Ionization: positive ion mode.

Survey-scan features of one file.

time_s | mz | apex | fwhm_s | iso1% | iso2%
1029 | 698.214 | 2.9e1 | 5 | - | -
1029 | 689.153 | 2.7e1 | 4 | - | -
1029 | 770.838 | 2.0e1 | 6 | - | -
1029 | 478.436 | 1.8e1 | 5 | - | -
1029 | 687.203 | 1.7e1 | 4 | - | -
1030 | 684.208 | 4.5e1 | 6 | - | -
1030 | 625.649 | 3.5e1 | 4 | - | -
1030 | 675.667 | 2.8e1 | 4 | - | -
1030 | 482.462 | 2.6e1 | 8 | - | -
1030 | 523.486 | 2.5e1 | 8 | - | -
1030 | 444.332 | 2.1e1 | 5 | - | -
1030 | 124.087 | 1.5e1 | 10 | - | -
1030 | 941.740 | 1.3e1 | 9 | - | -
1030 | 599.526 | 3.9e1 | 6 | - | -
1030 | 670.626 | 3.6e1 | 7 | - | -
1030 | 598.619 | 3.4e1 | 9 | - | -
1030 | 487.355 | 3.3e1 | 6 | - | -
1030 | 496.488 | 2.6e1 | 8 | - | -
1030 | 631.829 | 1.4e1 | 4 | - | -
1031 | 522.499 | 4.4e1 | 20 | - | -
1031 | 718.712 | 4.0e1 | 5 | - | -
1031 | 649.650 | 3.5e1 | 4 | - | -
1031 | 686.205 | 2.4e1 | 8 | - | -
1031 | 760.747 | 2.0e1 | 3 | - | -
1031 | 457.279 | 1.9e1 | 6 | - | -
1031 | 507.468 | 1.8e1 | 4 | - | -
1031 | 786.801 | 1.0e1 | 5 | - | -
1031 | 443.325 | 5.0e1 | 15 | - | -
1031 | 645.608 | 4.6e1 | 15 | - | -
1031 | 625.635 | 2.9e1 | 7 | - | -
1031 | 703.674 | 2.6e1 | 4 | - | -
1031 | 566.884 | 2.5e1 | 7 | - | -
1031 | 304.295 | 1.6e1 | 3 | - | -
1031 | 738.662 | 1.6e1 | 3 | - | -
1032 | 601.539 | 4.2e1 | 10 | - | -
1032 | 730.711 | 3.3e1 | 10 | - | -
1032 | 655.610 | 3.1e1 | 4 | - | -
1032 | 427.299 | 2.6e1 | 4 | - | -
1032 | 712.678 | 2.4e1 | 9 | - | -
1032 | 170.095 | 1.3e1 | 3 | - | -
1032 | 512.518 | 4.4e1 | 14 | - | -
1032 | 710.651 | 2.4e1 | 4 | - | -
1032 | 719.730 | 2.2e1 | 6 | - | -
1032 | 977.757 | 1.3e1 | 5 | - | -
1032 | 429.311 | 1.1e1 | 4 | - | -
1033 | 635.631 | 4.8e1 | 6 | - | -
1033 | 639.661 | 3.7e1 | 5 | - | -
1033 | 627.558 | 3.6e1 | 10 | - | -
1033 | 229.142 | 3.5e1 | 4 | - | -
1033 | 575.413 | 3.3e1 | 8 | - | -
1033 | 584.610 | 3.2e1 | 3 | - | -
1033 | 741.882 | 1.9e1 | 9 | - | -
1033 | 545.488 | 1.9e1 | 9 | - | -
1033 | 504.443 | 1.8e1 | 3 | - | -
1033 | 385.289 | 1.6e1 | 2 | - | -
1034 | 524.516 | 5.2e1 | 38 | - | -
1034 | 574.532 | 4.9e1 | 4 | - | -
1034 | 487.365 | 3.9e1 | 12 | - | -
1034 | 631.583 | 3.9e1 | 3 | - | -
1034 | 146.982 | 3.2e1 | 10 | - | -
1034 | 498.900 | 2.8e1 | 4 | - | -
1034 | 236.982 | 2.4e1 | 4 | - | -
1034 | 726.674 | 2.3e1 | 3 | - | -
1034 | 860.613 | 2.1e1 | 5 | - | -
1034 | 414.277 | 1.6e1 | 4 | - | -
1034 | 534.497 | 4.7e1 | 9 | - | -
1034 | 677.665 | 4.6e1 | 17 | - | -
1034 | 643.589 | 3.4e1 | 7 | - | -
1034 | 625.646 | 3.2e1 | 7 | - | -
1034 | 634.877 | 2.5e1 | 4 | - | -
1034 | 758.735 | 2.3e1 | 7 | - | -
1034 | 509.487 | 1.9e1 | 5 | - | -
1034 | 702.870 | 1.9e1 | 8 | - | -
1034 | 909.776 | 1.5e1 | 7 | - | -
1034 | 603.412 | 1.3e1 | 7 | - | -
1035 | 565.541 | 5.0e1 | 9 | - | -
1035 | 526.532 | 5.0e1 | 11 | - | -
1035 | 637.644 | 4.7e1 | 25 | - | -
1035 | 633.617 | 3.9e1 | 5 | - | -
1035 | 784.774 | 1.7e1 | 3 | - | -
1035 | 697.654 | 1.6e1 | 4 | - | -
1035 | 686.653 | 5.2e1 | 11 | 47 | -
1035 | 469.924 | 4.9e1 | 13 | - | -
1035 | 362.923 | 4.8e1 | 14 | - | -
1035 | 661.648 | 3.9e1 | 10 | - | -
1035 | 304.972 | 2.9e1 | 4 | - | -
1035 | 724.683 | 2.7e1 | 10 | - | -
1035 | 667.678 | 2.6e1 | 3 | - | -
1035 | 518.456 | 2.5e1 | 4 | - | -
1035 | 802.793 | 2.4e1 | 10 | - | -
1035 | 571.486 | 2.4e1 | 4 | - | -
1035 | 541.551 | 2.4e1 | 6 | - | -
1035 | 673.879 | 2.3e1 | 8 | - | -
1035 | 740.685 | 2.0e1 | 4 | - | -
1036 | 619.594 | 5.2e1 | 32 | - | -
1036 | 642.589 | 4.6e1 | 14 | - | -
1036 | 146.980 | 3.0e1 | 5 | - | -
1036 | 701.666 | 2.8e1 | 8 | - | -
1036 | 717.680 | 2.6e1 | 5 | - | -
1036 | 639.563 | 2.3e1 | 6 | - | -
1036 | 609.606 | 5.3e1 | 4 | - | -
1036 | 574.524 | 4.5e1 | 5 | - | -
1036 | 597.615 | 3.8e1 | 3 | - | -
1036 | 654.590 | 3.0e1 | 3 | - | -
1036 | 527.542 | 2.3e1 | 3 | - | -
1036 | 559.502 | 2.0e1 | 4 | - | -
1036 | 304.298 | 1.7e1 | 3 | - | -
1036 | 466.430 | 1.4e1 | 4 | - | -
1037 | 569.582 | 4.4e1 | 11 | - | -
1037 | 546.500 | 4.4e1 | 16 | - | -
1037 | 586.530 | 4.1e1 | 18 | - | -
1037 | 561.507 | 3.7e1 | 4 | - | -
1037 | 653.676 | 3.2e1 | 2 | - | -
1037 | 773.805 | 2.4e1 | 10 | - | -
1037 | 673.655 | 2.3e1 | 3 | - | -
1037 | 735.761 | 1.7e1 | 5 | - | -
1037 | 468.446 | 1.6e1 | 5 | - | -
1037 | 124.088 | 1.4e1 | 6 | - | -
1037 | 355.283 | 3.1e1 | 5 | - | -
1037 | 720.731 | 3.1e1 | 7 | - | -
1037 | 583.592 | 3.0e1 | 9 | - | -
1037 | 729.710 | 1.8e1 | 3 | - | -
1037 | 480.454 | 1.7e1 | 4 | - | -
1037 | 444.345 | 1.6e1 | 4 | - | -
1037 | 665.558 | 1.5e1 | 3 | - | -
1038 | 422.342 | 3.0e1 | 4 | - | -
1038 | 521.482 | 2.9e1 | 9 | - | -
1038 | 641.571 | 2.8e1 | 13 | - | -
1038 | 639.674 | 2.6e1 | 3 | - | -
1038 | 217.108 | 2.0e1 | 6 | - | -
1038 | 438.399 | 1.4e1 | 5 | - | -
1038 | 359.232 | 1.4e1 | 3 | - | -
1038 | 557.460 | 1.4e1 | 6 | - | -
1038 | 637.836 | 1.4e1 | 7 | - | -
1038 | 628.575 | 4.9e1 | 10 | - | -
1038 | 629.578 | 3.5e1 | 9 | - | -
1038 | 572.515 | 3.5e1 | 5 | - | -
1038 | 401.936 | 3.4e1 | 24 | - | -
1038 | 587.526 | 3.2e1 | 22 | - | -
1038 | 498.896 | 3.0e1 | 3 | - | -
1038 | 707.724 | 2.7e1 | 7 | - | -
1038 | 699.632 | 2.2e1 | 4 | - | -
1038 | 774.800 | 1.7e1 | 4 | - | -
1038 | 772.765 | 1.4e1 | 5 | - | -
1039 | 443.324 | 4.8e1 | 5 | - | -
1039 | 413.272 | 4.8e1 | 11 | - | -
1039 | 615.556 | 4.6e1 | 17 | - | -
1039 | 553.547 | 4.3e1 | 8 | - | -
1039 | 469.921 | 3.9e1 | 2 | - | -
1039 | 555.574 | 2.9e1 | 5 | - | -
1039 | 525.524 | 2.4e1 | 5 | - | -
1039 | 519.458 | 2.3e1 | 7 | - | -
1039 | 612.529 | 3.0e1 | 4 | - | -
1039 | 537.910 | 2.8e1 | 7 | - | -
1039 | 494.469 | 2.7e1 | 7 | - | -
1039 | 528.550 | 2.7e1 | 13 | - | -
1039 | 257.140 | 1.6e1 | 5 | - | -
1040 | 574.537 | 5.1e1 | 4 | - | -
1040 | 362.930 | 4.7e1 | 3 | - | -
1040 | 680.698 | 4.2e1 | 5 | - | -
1040 | 584.600 | 4.1e1 | 3 | - | -
1040 | 455.313 | 3.5e1 | 5 | - | -
1040 | 102.090 | 2.5e1 | 7 | - | -
1040 | 521.487 | 2.3e1 | 5 | - | -
1040 | 569.844 | 2.0e1 | 7 | - | -
1040 | 589.542 | 5.0e1 | 18 | - | -
1040 | 613.543 | 3.7e1 | 10 | - | -
1040 | 570.594 | 3.5e1 | 12 | - | -
1040 | 547.497 | 3.2e1 | 23 | - | -
1040 | 686.504 | 2.9e1 | 4 | - | -
1040 | 669.591 | 2.1e1 | 5 | - | -
1040 | 766.723 | 1.5e1 | 4 | - | -
1040 | 687.533 | 1.5e1 | 3 | - | -
1040 | 556.463 | 1.2e1 | 5 | - | -
1041 | 702.684 | 5.3e1 | 22 | - | -
1041 | 591.559 | 5.2e1 | 12 | - | -
1041 | 575.527 | 4.8e1 | 4 | - | -
1041 | 694.700 | 3.7e1 | 4 | - | -
1041 | 728.706 | 3.6e1 | 8 | - | -
1041 | 561.525 | 3.4e1 | 3 | - | -
1041 | 549.510 | 3.4e1 | 5 | - | -
1041 | 730.713 | 3.2e1 | 3 | - | -
1041 | 698.643 | 3.1e1 | 3 | - | -
1041 | 559.495 | 3.0e1 | 3 | - | -
1041 | 634.882 | 2.4e1 | 8 | - | -
1041 | 433.323 | 1.7e1 | 2 | - | -
1041 | 651.537 | 1.6e1 | 5 | - | -
1041 | 670.626 | 4.9e1 | 8 | - | -
1041 | 534.504 | 4.4e1 | 5 | - | -
1041 | 682.640 | 3.9e1 | 4 | - | -
1041 | 647.621 | 3.7e1 | 3 | - | -
1041 | 215.125 | 3.4e1 | 8 | - | -
1041 | 355.280 | 2.6e1 | 4 | - | -
1041 | 457.316 | 2.5e1 | 4 | - | -
1041 | 713.673 | 1.8e1 | 5 | - | -
1042 | 692.698 | 4.8e1 | 7 | - | -
1042 | 567.566 | 4.4e1 | 17 | - | -
1042 | 533.481 | 2.6e1 | 7 | - | -
1042 | 726.674 | 2.2e1 | 3 | - | -
1042 | 667.693 | 2.1e1 | 5 | - | -
1042 | 217.103 | 1.9e1 | 8 | - | -
1042 | 569.482 | 1.8e1 | 3 | - | -
1042 | 468.452 | 1.7e1 | 3 | - | -
1042 | 462.852 | 1.4e1 | 8 | - | -
1042 | 718.701 | 4.9e1 | 6 | - | -
1042 | 654.588 | 3.8e1 | 3 | - | -
1042 | 492.453 | 2.3e1 | 16 | - | -
1042 | 518.463 | 2.3e1 | 5 | - | -
1042 | 544.473 | 2.1e1 | 5 | - | -
1042 | 877.843 | 1.4e1 | 5 | - | -
1043 | 656.610 | 4.3e1 | 21 | - | -
1043 | 696.639 | 3.5e1 | 3 | - | -
1043 | 586.523 | 3.1e1 | 4 | - | -
1043 | 573.514 | 3.0e1 | 9 | - | -
1043 | 616.482 | 2.4e1 | 5 | - | -
1043 | 197.974 | 2.1e1 | 7 | - | -
1043 | 699.660 | 1.5e1 | 5 | - | -
1043 | 486.491 | 1.5e1 | 6 | - | -
1043 | 528.451 | 1.0e1 | 4 | - | -
1043 | 566.881 | 3.9e1 | 3 | - | -
1043 | 229.139 | 3.7e1 | 12 | - | -
1043 | 615.552 | 3.3e1 | 4 | - | -
1043 | 712.662 | 2.6e1 | 5 | - | -
1043 | 870.779 | 2.1e1 | 10 | - | -
1043 | 786.788 | 1.5e1 | 4 | - | -
1043 | 501.856 | 1.3e1 | 4 | - | -
1044 | 672.638 | 5.2e1 | 25 | - | -
1044 | 670.619 | 4.4e1 | 9 | - | -
1044 | 625.631 | 4.3e1 | 4 | - | -
1044 | 714.685 | 3.9e1 | 21 | - | -
1044 | 556.569 | 3.3e1 | 5 | - | -
1044 | 532.485 | 2.7e1 | 12 | - | -
1044 | 197.978 | 1.8e1 | 4 | - | -
1044 | 514.524 | 1.8e1 | 4 | - | -
1044 | 816.568 | 1.7e1 | 3 | - | -
1044 | 614.557 | 4.6e1 | 10 | - | -
1044 | 549.514 | 3.7e1 | 5 | - | -
1044 | 572.521 | 3.7e1 | 5 | - | -
1044 | 498.903 | 3.1e1 | 4 | - | -
1044 | 558.506 | 3.1e1 | 7 | - | -
1044 | 399.308 | 3.0e1 | 5 | - | -
1044 | 525.515 | 2.5e1 | 8 | - | -
1044 | 571.495 | 2.4e1 | 7 | - | -
1044 | 484.491 | 2.3e1 | 4 | - | -
1044 | 583.489 | 1.5e1 | 5 | - | -
1045 | 574.528 | 5.5e1 | 6 | - | -
1045 | 577.548 | 5.1e1 | 11 | - | -
1045 | 623.442 | 4.9e1 | 5 | - | -
1045 | 659.619 | 3.5e1 | 3 | - | -
1045 | 419.320 | 3.4e1 | 6 | - | -
1045 | 304.975 | 3.2e1 | 7 | - | -
1045 | 1022.629 | 3.1e1 | 5 | - | -
1045 | 506.465 | 2.6e1 | 14 | - | -
1045 | 548.512 | 5.4e1 | 11 | - | -
1045 | 537.515 | 3.7e1 | 5 | - | -
1045 | 455.315 | 3.5e1 | 8 | - | -
1045 | 442.302 | 2.8e1 | 6 | - | -
1045 | 613.640 | 1.7e1 | 4 | - | -
1046 | 623.625 | 5.3e1 | 15 | - | -
1046 | 626.650 | 3.8e1 | 4 | - | -
1046 | 643.580 | 3.1e1 | 7 | - | -
1046 | 504.451 | 1.9e1 | 6 | - | -
1046 | 812.809 | 1.2e1 | 5 | - | -
1046 | 522.504 | 4.1e1 | 15 | - | -
1046 | 698.663 | 3.8e1 | 8 | - | -
1046 | 535.494 | 3.3e1 | 5 | - | -
1046 | 685.647 | 1.9e1 | 2 | - | -
1046 | 569.850 | 1.5e1 | 3 | - | -
1047 | 633.603 | 4.9e1 | 5 | - | -
1047 | 575.528 | 4.4e1 | 6 | - | -
1047 | 734.757 | 3.3e1 | 4 | - | -
1047 | 710.657 | 2.5e1 | 3 | - | -
1047 | 702.867 | 1.9e1 | 5 | - | -
1047 | 500.516 | 1.8e1 | 7 | - | -
1047 | 173.080 | 1.0e1 | 7 | - | -
1047 | 1021.640 | 5.5e1 | 17 | - | -
1047 | 692.708 | 5.5e1 | 2 | - | -
1047 | 663.667 | 4.2e1 | 11 | - | -
1047 | 645.612 | 4.1e1 | 8 | - | -
1047 | 547.504 | 2.8e1 | 7 | - | -
1047 | 726.695 | 2.3e1 | 4 | - | -
1047 | 511.492 | 2.3e1 | 8 | - | -
1047 | 569.471 | 2.1e1 | 4 | - | -
1047 | 809.856 | 1.5e1 | 3 | - | -
1048 | 642.601 | 4.6e1 | 2 | - | -
1048 | 651.655 | 4.3e1 | 4 | - | -
1048 | 510.499 | 3.9e1 | 17 | - | -
1048 | 720.745 | 3.3e1 | 5 | - | -
1048 | 586.533 | 3.0e1 | 4 | - | -
1048 | 669.614 | 2.5e1 | 11 | - | -
1048 | 544.485 | 2.4e1 | 7 | - | -
1048 | 559.500 | 2.4e1 | 5 | - | -
1048 | 497.477 | 1.5e1 | 4 | - | -
1048 | 526.531 | 5.4e1 | 12 | 47 | -
1048 | 656.613 | 5.1e1 | 4 | - | -
1048 | 215.128 | 3.9e1 | 7 | - | -
1048 | 413.268 | 3.9e1 | 5 | - | -
1048 | 640.666 | 2.8e1 | 3 | - | -
1048 | 671.627 | 2.6e1 | 10 | - | -
1048 | 393.299 | 1.9e1 | 4 | - | -
1049 | 591.567 | 5.2e1 | 7 | - | -
1049 | 631.594 | 4.6e1 | 7 | - | -
1049 | 563.531 | 4.5e1 | 22 | - | -
1049 | 705.682 | 3.2e1 | 6 | - | -
1049 | 585.616 | 1.4e1 | 4 | - | -
1049 | 359.238 | 1.0e1 | 5 | - | -
1049 | 627.587 | 3.9e1 | 4 | - | -
1049 | 601.533 | 3.9e1 | 7 | - | -
1049 | 520.484 | 3.6e1 | 29 | - | -
1049 | 532.488 | 3.4e1 | 5 | - | -
1049 | 528.551 | 2.1e1 | 5 | - | -
1049 | 557.570 | 1.8e1 | 5 | - | -
1050 | 560.515 | 4.8e1 | 33 | - | -
1050 | 665.678 | 4.4e1 | 4 | - | -
1050 | 597.614 | 4.1e1 | 6 | - | -
1050 | 494.470 | 2.2e1 | 5 | - | -
1050 | 509.477 | 1.9e1 | 6 | - | -
1050 | 741.891 | 1.8e1 | 4 | - | -
1050 | 1221.763 | 1.7e1 | 5 | - | -
1050 | 733.738 | 1.7e1 | 6 | - | -
1050 | 647.632 | 5.4e1 | 8 | - | -
1050 | 603.562 | 5.0e1 | 20 | - | -
1050 | 565.540 | 4.9e1 | 5 | - | -
1050 | 551.535 | 4.2e1 | 4 | - | -
1050 | 583.597 | 3.4e1 | 5 | - | -
1050 | 575.537 | 3.2e1 | 3 | - | -
1050 | 569.590 | 3.0e1 | 13 | - | -
1050 | 613.532 | 3.0e1 | 11 | - | -
1050 | 557.460 | 2.3e1 | 9 | - | -
1050 | 514.530 | 2.2e1 | 6 | - | -
1051 | 619.594 | 5.1e1 | 4 | - | -
1051 | 686.657 | 5.0e1 | 20 | - | -
1051 | 572.511 | 3.2e1 | 10 | - | -
1051 | 778.725 | 2.0e1 | 6 | - | -
1051 | 697.642 | 1.7e1 | 6 | - | -
1051 | 545.486 | 1.7e1 | 4 | - | -
1051 | 607.604 | 4.8e1 | 4 | - | -
1051 | 637.641 | 4.4e1 | 21 | - | -
1051 | 643.588 | 4.1e1 | 5 | - | -
1051 | 684.627 | 4.1e1 | 9 | - | -
1051 | 498.906 | 3.5e1 | 6 | - | -
1051 | 573.513 | 3.2e1 | 8 | - | -
1051 | 744.739 | 3.0e1 | 4 | - | -
1051 | 605.892 | 2.7e1 | 6 | - | -
1051 | 518.456 | 2.4e1 | 7 | - | -
1051 | 766.722 | 2.2e1 | 14 | - | -
1051 | 494.462 | 2.2e1 | 6 | - | -
1051 | 722.420 | 2.1e1 | 6 | - | -
1051 | 762.778 | 1.7e1 | 5 | - | -
1052 | 631.582 | 4.6e1 | 8 | - | -
1052 | 595.595 | 4.5e1 | 8 | - | -
1052 | 546.497 | 3.9e1 | 17 | - | -
1052 | 629.573 | 3.2e1 | 6 | - | -
1052 | 691.683 | 3.1e1 | 6 | - | -
1052 | 485.354 | 9.8e0 | 4 | - | -
1052 | 534.505 | 4.5e1 | 3 | - | -
1052 | 700.667 | 3.7e1 | 5 | - | -
1052 | 651.668 | 3.5e1 | 4 | - | -
1052 | 508.480 | 3.3e1 | 7 | - | -
1052 | 823.541 | 2.8e1 | 5 | - | -
1052 | 599.517 | 2.7e1 | 7 | - | -
1052 | 657.613 | 2.6e1 | 3 | - | -
1052 | 758.730 | 2.3e1 | 6 | - | -
1052 | 570.488 | 1.9e1 | 3 | - | -
1052 | 505.456 | 1.2e1 | 6 | - | -
1053 | 577.542 | 4.8e1 | 13 | - | -
1053 | 642.591 | 4.5e1 | 7 | - | -
1053 | 566.883 | 4.4e1 | 6 | - | -
1053 | 600.548 | 4.3e1 | 20 | - | -
1053 | 537.516 | 4.3e1 | 3 | - | -
1053 | 654.621 | 4.2e1 | 4 | - | -
1053 | 586.525 | 3.9e1 | 6 | - | -
1053 | 549.519 | 3.6e1 | 8 | - | -
1053 | 570.591 | 3.5e1 | 3 | - | -
1053 | 496.481 | 3.1e1 | 3 | - | -
1053 | 687.663 | 3.1e1 | 3 | - | -
1053 | 584.612 | 3.0e1 | 5 | - | -
1053 | 547.491 | 3.0e1 | 11 | - | -
1053 | 726.683 | 2.5e1 | 6 | - | -
1053 | 491.425 | 1.6e1 | 6 | - | -
1053 | 399.300 | 1.6e1 | 5 | - | -
1053 | 500.513 | 1.4e1 | 6 | - | -
1053 | 615.565 | 4.1e1 | 5 | - | -
1053 | 304.978 | 4.1e1 | 7 | - | -
1053 | 589.553 | 3.7e1 | 10 | - | -
1053 | 575.521 | 3.7e1 | 6 | - | -
1053 | 510.495 | 3.1e1 | 3 | - | -
1053 | 556.580 | 3.1e1 | 10 | - | -
1053 | 535.501 | 3.0e1 | 7 | - | -
1053 | 518.469 | 2.4e1 | 4 | - | -
1053 | 523.508 | 1.9e1 | 5 | - | -
1053 | 812.824 | 1.1e1 | 7 | - | -
1054 | 635.628 | 4.9e1 | 4 | - | -
1054 | 649.641 | 4.4e1 | 9 | - | -
1054 | 601.543 | 3.8e1 | 4 | - | -
1054 | 679.688 | 3.5e1 | 5 | - | -
1054 | 539.525 | 3.4e1 | 6 | - | -
1054 | 587.519 | 3.3e1 | 4 | - | -
1054 | 732.729 | 3.0e1 | 5 | - | -
1054 | 498.498 | 2.7e1 | 10 | - | -
